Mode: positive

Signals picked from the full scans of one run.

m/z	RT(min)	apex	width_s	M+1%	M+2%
123.050	1.42	5.9e1	4	-	-
431.981	1.44	2.0e1	4	-	-
125.025	1.49	3.5e1	8	-	-
143.039	1.50	4.9e1	3	-	-
386.125	1.50	1.7e1	4	-	-
447.990	1.50	1.1e1	4	-	-
449.991	1.51	1.1e2	5	-	-
394.982	1.51	1.2e1	4	-	-
391.982	1.51	1.1e1	3	-	-
157.016	1.52	6.7e1	4	-	-
141.033	1.52	3.0e1	3	-	-
381.086	1.53	1.1e2	8	-	-
123.049	1.53	5.0e1	4	-	-
141.010	1.53	1.8e1	5	-	-
140.013	1.53	8.7e0	3	-	-
665.128	1.55	1.9e1	4	-	-
409.025	1.56	6.1e1	5	-	-
193.039	1.56	2.9e1	6	-	-
175.027	1.56	5.8e1	8	-	-
683.915	1.56	1.6e1	6	-	-
393.989	1.57	1.1e2	6	-	-
101.048	1.59	7.1e0	6	-	-
427.003	1.60	6.1e0	5	-	-
166.061	1.61	2.1e1	3	-	-
102.019	1.61	7.1e0	6	-	-
120.073	1.62	1.0e1	5	-	-
140.959	1.62	5.1e0	4	-	-
130.056	1.62	4.1e1	4	-	-
391.909	1.62	3.0e0	4	-	-
182.093	1.63	4.0e1	4	-	-
277.043	1.63	1.8e1	3	-	-
141.967	1.64	7.7e1	7	-	-
114.979	1.64	1.7e1	3	-	-
330.966	1.64	4.1e0	5	-	-
169.012	1.65	2.5e1	3	-	-
118.950	1.65	6.1e0	4	-	-
143.035	1.66	1.4e1	6	-	-
195.938	1.66	4.1e0	4	-	-
365.116	1.67	4.0e1	4	-	-
128.955	1.67	1.5e1	5	-	-
